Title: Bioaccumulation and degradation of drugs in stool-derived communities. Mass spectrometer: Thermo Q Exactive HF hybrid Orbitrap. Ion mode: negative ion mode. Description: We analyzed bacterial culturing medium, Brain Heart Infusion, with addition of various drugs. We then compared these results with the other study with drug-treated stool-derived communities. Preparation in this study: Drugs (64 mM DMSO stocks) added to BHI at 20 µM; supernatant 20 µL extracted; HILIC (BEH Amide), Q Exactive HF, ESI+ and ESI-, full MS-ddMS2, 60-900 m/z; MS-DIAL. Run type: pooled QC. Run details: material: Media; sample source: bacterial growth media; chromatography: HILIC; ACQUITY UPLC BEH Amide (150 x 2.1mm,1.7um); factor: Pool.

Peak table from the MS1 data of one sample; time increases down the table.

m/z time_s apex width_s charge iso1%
228.070 22 1.3e5 4 - -
188.986 22 2.1e5 2 - -
220.147 22 4.2e5 2 - -
250.145 22 1.6e5 2 - -
233.154 23 4.1e5 2 1 15
567.392 23 3.0e5 2 - -
180.030 23 2.9e5 3 - -
239.129 23 8.1e5 2 - -
365.216 23 4.4e5 2 - -
381.338 23 4.1e5 2 - -
381.211 23 3.8e5 2 - -
297.244 24 1.3e6 2 - -
255.038 24 1.3e6 2 - -
84.950 24 8.6e5 5 - -
547.017 24 8.5e5 2 1 29
339.291 24 6.9e5 2 - -
338.162 24 6.6e5 2 - -
465.031 24 5.9e5 1 - -
545.019 24 4.4e5 2 - -
513.016 24 3.5e5 2 - -
403.307 24 1.2e6 2 1 22
61.987 24 9.6e5 4 - -
283.119 24 8.4e5 2 - -
255.197 24 7.8e5 2 - -
76.774 24 6.3e5 2 - -
76.775 24 5.7e5 2 - -
387.115 24 4.9e5 8 - -
365.247 24 4.2e5 2 - -
299.114 24 4.1e5 2 - -
104.034 24 3.9e5 9 - -
339.109 24 3.1e5 2 - -
265.148 24 2.9e5 2 - -
141.045 24 2.6e5 2 - -
375.275 25 1.2e6 2 1 23
283.192 25 9.9e5 2 - -
327.064 25 9.3e5 1 - -
299.259 25 7.2e5 1 - -
311.223 25 5.9e5 1 - -
118.050 25 5.6e5 20 - -
249.150 25 4.2e5 1 - -
369.301 25 4.1e5 2 - -
271.155 25 3.8e5 2 - -
425.328 25 3.3e5 2 - -
196.007 25 3.1e5 2 - -
405.080 25 2.9e5 2 - -
186.056 25 2.7e5 2 - -
411.348 25 2.7e5 1 - -
96.959 25 2.0e5 12 - -
369.265 25 1.9e5 2 - -
293.176 25 1.3e6 2 - -
372.094 25 1.2e6 1 - -
141.001 25 1.1e6 2 - -
180.066 25 1.1e6 2 - -
241.144 25 1.0e6 2 - -
243.124 25 9.6e5 2 - -
127.039 25 9.4e5 2 - -
228.103 25 9.1e5 1 - -
313.239 25 8.0e5 2 - -
393.059 25 7.6e5 1 - -
194.118 25 6.9e5 2 - -
367.232 25 6.2e5 2 - -
99.044 25 6.2e5 2 - -
109.029 25 6.1e5 2 - -
341.233 25 5.9e5 2 - -
239.092 25 5.8e5 2 - -
227.129 25 5.8e5 2 - -
315.145 25 5.2e5 2 - -
273.017 25 5.1e5 2 - -
329.233 25 5.1e5 2 - -
309.171 25 5.0e5 1 - -
327.254 25 5.0e5 2 - -
299.150 25 4.8e5 2 - -
403.197 25 4.7e5 2 - -
361.151 25 4.6e5 2 - -
359.171 25 4.5e5 2 - -
215.165 25 4.4e5 1 - -
285.135 25 4.3e5 2 - -
343.176 25 4.3e5 2 - -
419.193 25 4.1e5 2 - -
283.155 25 3.8e5 2 - -
255.160 25 3.8e5 2 - -
329.161 25 3.6e5 3 - -
287.150 25 3.4e5 2 - -
301.166 25 3.4e5 2 - -
301.129 25 3.4e5 2 - -
343.213 25 3.4e5 2 - -
345.156 25 3.3e5 3 - -
179.034 25 3.3e5 3 - -
285.171 25 3.3e5 2 - -
291.008 25 3.2e5 4 - -
255.124 25 3.1e5 2 - -
373.187 25 3.0e5 2 - -
347.171 25 3.0e5 2 - -
323.014 25 2.8e5 5 - -
357.192 25 2.8e5 2 - -
357.156 25 2.8e5 2 - -
305.023 25 2.6e5 5 - -
327.218 25 2.6e5 2 - -
389.182 25 2.5e5 3 - -
211.134 25 2.5e5 4 - -
357.228 25 2.2e5 3 - -
387.203 25 2.2e5 2 - -
313.166 25 2.1e5 3 - -
313.202 25 2.1e5 2 - -
433.208 25 2.1e5 2 - -
431.229 25 2.0e5 2 - -
225.113 25 2.0e5 2 - -
461.240 25 2.0e5 2 - -
315.028 25 2.0e5 5 - -
391.161 25 1.9e5 4 - -
435.224 25 1.9e5 2 - -
257.005 25 1.8e5 6 - -
333.018 25 1.8e5 4 - -
475.219 25 1.6e5 2 - -
415.234 25 1.5e5 2 - -
401.182 25 1.5e5 3 - -
301.048 25 1.5e5 4 - -
303.028 25 1.5e5 4 - -
319.039 25 1.3e5 4 - -
405.177 25 1.3e5 2 - -
149.024 25 1.3e6 2 - -
150.055 25 1.3e6 4 - -
204.066 25 1.3e6 2 - -
172.040 25 1.2e6 2 - -
214.087 25 1.0e6 2 - -
164.035 25 9.7e5 2 - -
199.097 25 8.9e5 2 - -
459.280 25 8.8e5 2 - -
257.103 25 8.1e5 2 - -
123.008 25 8.0e5 5 - -
273.135 25 7.2e5 6 1 14
289.129 25 7.2e5 2 - -
285.207 25 7.1e5 2 - -
223.020 25 6.7e5 2 - -
271.192 25 5.9e5 2 - -
259.119 25 5.9e5 6 - -
229.144 25 5.8e5 2 - -
241.108 25 5.8e5 2 - -
191.013 25 5.8e5 2 - -
241.010 25 5.7e5 2 - -
317.124 25 5.7e5 2 - -
209.004 25 5.6e5 2 - -
243.160 25 5.6e5 2 - -
271.119 25 5.3e5 2 - -
313.177 25 5.2e5 2 - -
214.108 25 5.2e5 2 - -
155.071 25 4.9e5 2 - -
172.080 25 4.8e5 1 - -
317.161 25 4.7e5 2 - -
299.161 25 4.7e5 2 - -
299.187 25 4.6e5 2 - -
276.124 25 4.4e5 2 - -
171.102 25 4.3e5 2 - -
184.134 25 4.2e5 2 - -
173.093 25 3.7e5 2 - -
269.140 25 3.5e5 3 - -
227.092 25 3.4e5 3 - -
228.160 25 3.4e5 2 - -
375.166 25 3.3e5 2 - -
255.026 25 3.3e5 3 - -
213.113 25 3.2e5 2 - -
205.029 25 3.2e5 2 - -
363.167 25 3.0e5 2 - -
333.156 25 2.9e5 2 - -
303.109 25 2.9e5 2 - -
197.082 25 2.9e5 2 - -
305.124 25 2.8e5 2 - -
391.198 25 2.6e5 2 - -
226.995 25 2.5e5 5 - -
303.145 25 2.5e5 2 - -
257.176 25 2.4e5 2 - -
259.001 25 2.3e5 5 - -
331.176 25 2.3e5 2 - -
132.029 25 2.3e5 11 - -
287.033 25 2.2e5 4 - -
239.015 25 2.2e5 3 - -
417.213 25 2.2e5 2 - -
259.155 25 2.2e5 2 - -
237.035 25 2.2e5 3 - -
283.021 25 2.1e5 3 - -
375.203 25 2.1e5 2 - -
275.114 25 2.1e5 2 - -
363.203 25 2.1e5 2 - -
407.193 25 2.1e5 3 - -
313.130 25 2.0e5 2 - -
125.096 25 2.0e5 2 - -
485.101 25 2.0e5 2 - -
261.098 25 2.0e5 2 - -
301.012 25 1.8e5 4 - -
271.021 25 1.8e5 5 - -
335.135 25 1.8e5 2 - -
363.029 25 1.8e5 2 - -
211.097 25 1.8e5 2 - -
269.006 25 1.7e5 4 - -
361.187 25 1.6e5 2 - -
315.182 25 1.6e5 4 - -
381.019 25 1.6e5 3 - -
281.025 25 1.6e5 4 - -
289.012 25 1.5e5 6 - -
313.032 25 1.5e5 4 - -
319.002 25 1.5e5 5 - -
236.999 25 1.5e5 2 - -
353.024 25 1.5e5 21 - -
387.166 25 1.5e5 2 - -
297.037 25 1.4e5 3 - -
144.991 26 1.1e6 2 - -
79.956 26 9.0e5 2 - -
181.050 26 8.5e5 2 - -
191.019 26 8.0e5 2 - -
174.055 26 7.6e5 2 - -
217.018 26 7.3e5 2 - -
135.970 26 6.8e5 2 - -
186.040 26 6.8e5 2 - -
235.926 26 6.6e5 2 - -
153.019 26 6.4e5 2 - -
153.022 26 6.2e5 2 - -
226.018 26 6.1e5 2 - -
176.997 26 6.1e5 2 - -
215.038 26 5.9e5 2 - -
249.153 26 5.8e5 2 - -
291.200 26 5.6e5 3 - -
277.184 26 5.6e5 2 - -
172.991 26 5.4e5 2 - -
428.186 26 5.3e5 2 - -
201.022 26 4.9e5 2 - -
255.088 26 4.8e5 2 - -
354.240 26 4.7e5 2 - -
128.996 26 4.0e5 2 - -
305.216 26 3.9e5 2 - -
249.985 26 3.9e5 2 - -
92.995 26 3.6e5 2 - -
379.198 26 3.1e5 2 - -
331.140 26 2.9e5 3 - -
266.964 26 2.9e5 1 - -
230.013 26 2.8e5 2 - -
311.169 26 2.8e5 4 - -
287.114 26 2.7e5 2 - -
513.230 26 2.7e5 2 - -
165.019 26 2.5e5 2 - -
299.919 26 2.5e5 2 - -
141.016 26 2.4e5 3 - -
188.071 26 2.1e5 4 - -
247.119 26 2.1e5 2 - -
331.023 26 2.0e5 2 - -
299.016 26 2.0e5 3 - -
251.015 26 2.0e5 3 - -
325.185 26 2.0e5 4 - -
225.149 26 1.6e5 2 - -
229.098 26 1.3e6 4 - -
102.948 26 4.5e5 9 - -
336.859 26 2.7e5 3 - -
188.002 26 2.5e5 2 - -
212.002 26 2.2e5 2 - -
239.997 26 2.0e5 2 - -
358.150 27 9.7e5 3 - -
213.070 27 7.0e5 6 - -
399.132 27 2.6e5 3 - -
167.046 27 2.4e5 2 - -
144.943 27 1.5e5 15 - -
119.975 27 1.3e5 2 - -
181.098 27 1.3e6 6 1 11
175.061 27 6.7e5 3 - -
128.948 27 6.6e5 2 - -
372.115 27 3.3e5 3 - -
173.926 27 2.5e5 3 - -
139.006 27 1.7e5 2 - -
259.816 27 1.5e5 2 - -
99.925 27 1.3e5 8 - -
280.134 27 1.0e6 2 - -
328.118 27 9.4e5 2 1 14
130.943 27 6.2e5 3 - -
242.013 27 5.9e5 3 - -
255.822 27 5.4e5 3 - -
257.819 27 4.7e5 3 - -
187.861 27 4.3e5 3 - -
189.858 27 3.5e5 3 - -
282.131 27 3.3e5 2 - -
197.808 27 3.0e5 3 - -
180.899 27 2.8e5 3 - -
245.154 27 2.7e5 2 - -
151.051 27 2.6e5 5 - -
195.811 27 2.6e5 2 - -
199.805 27 1.8e5 2 - -
61.040 27 1.7e5 2 - -
61.039 27 1.6e5 2 - -
136.909 27 1.4e5 3 - -
94.994 28 1.0e6 5 - -
160.841 28 8.9e5 4 - -
162.838 28 8.9e5 5 - -
129.019 28 4.2e5 3 - -
146.965 28 2.8e5 3 - -
360.168 28 2.3e5 2 - -
225.061 28 2.2e5 10 - -
199.108 28 1.9e5 5 - -
204.028 28 1.8e5 2 - -
159.011 28 1.7e5 4 - -
102.956 28 1.4e5 3 - -
274.091 28 1.3e5 2 - -
231.089 28 1.3e6 6 1 12
116.928 28 1.0e6 5 - -
71.013 28 6.4e5 2 - -
222.113 28 5.6e5 3 - -
198.150 28 3.7e5 2 - -
179.056 28 3.2e5 7 - -
140.985 28 3.2e5 2 - -
215.033 28 3.1e5 3 - -
256.192 28 3.0e5 2 - -
164.836 28 2.9e5 4 - -
421.187 28 2.8e5 2 - -
167.931 28 2.5e5 2 - -
240.124 28 1.9e5 4 - -
137.035 28 1.8e5 10 - -
229.937 28 1.7e5 9 - -
240.911 28 1.6e5 4 - -
248.922 28 1.4e5 3 - -
171.066 29 1.4e6 2 - -
129.055 29 1.3e6 3 1 7
101.023 29 1.2e6 1 - -
208.098 29 1.1e6 2 - -
173.081 29 1.1e6 2 - -
172.080 29 1.0e6 2 - -
184.134 29 9.7e5 2 - -
198.059 29 4.9e5 2 - -
189.040 29 4.7e5 4 - -
152.071 29 3.0e5 2 - -
141.055 29 2.4e5 2 - -
274.109 29 2.3e5 3 - -
263.114 29 2.1e5 8 - -
173.118 29 2.0e5 2 - -
132.867 29 1.7e5 6 - -
159.102 29 1.3e6 2 - -
138.055 29 1.1e6 2 - -
313.177 29 9.5e5 2 - -
228.160 29 8.0e5 2 - -
276.124 29 7.6e5 2 1 20
229.144 29 6.0e5 2 - -
169.050 29 5.7e5 2 - -
125.060 29 5.0e5 2 - -
112.040 29 4.4e5 2 - -
217.108 29 3.8e5 6 - -
183.066 29 3.6e5 4 - -
262.109 29 3.6e5 2 - -
194.082 29 3.3e5 3 - -
170.118 29 2.9e5 2 - -
158.064 29 2.8e5 2 - -
272.129 29 1.7e5 2 - -
313.156 29 1.7e5 2 - -
153.055 29 1.7e5 6 - -
225.077 29 1.5e5 3 - -
145.086 30 9.9e5 3 - -
226.108 30 7.6e5 3 - -
115.039 30 6.7e5 2 - -
260.096 30 5.2e5 2 1 17
213.077 30 3.6e5 3 - -
256.098 30 2.8e5 2 - -
243.087 30 2.2e5 6 - -
154.050 30 2.2e5 6 - -
325.176 30 1.8e5 2 - -
285.071 30 1.7e5 3 - -
141.091 30 1.5e5 2 - -
380.156 30 1.4e5 3 - -
214.145 30 1.2e6 2 - -
268.081 30 8.8e5 3 - -
401.193 30 6.2e5 3 1 16
212.093 30 4.8e5 5 - -
283.076 30 3.7e5 3 - -
169.086 30 3.5e5 4 - -
128.107 30 3.4e5 3 - -
168.102 30 2.5e5 5 - -
258.051 30 2.5e5 3 - -
248.093 30 2.5e5 4 - -
157.086 30 2.4e5 3 - -
269.187 30 2.3e5 4 - -
139.076 30 2.2e5 4 - -
423.176 30 2.1e5 2 - -
500.262 30 2.1e5 2 - -
242.082 30 2.1e5 3 - -
299.198 30 2.0e5 6 - -
212.129 30 1.8e5 3 - -
325.966 30 1.7e5 3 - -
335.138 30 1.5e5 2 - -
266.140 30 1.5e5 3 - -
319.039 30 1.4e5 7 - -
239.140 30 1.4e6 3 1 11
229.108 30 8.7e5 3 - -
262.145 30 6.8e5 3 - -
341.021 30 4.6e5 3 - -
215.129 30 3.8e5 3 - -
182.118 30 3.7e5 3 - -
300.018 30 3.2e5 2 - -
258.114 30 1.9e5 3 - -
332.135 30 1.8e5 3 - -
353.101 30 1.6e5 2 - -
347.161 30 1.6e5 2 - -
167.071 30 1.3e5 8 - -
98.024 31 1.3e6 2 - -
401.230 31 6.0e5 2 - -
203.092 31 3.7e5 10 - -
201.040 31 2.7e5 3 - -
248.129 31 2.6e5 3 - -
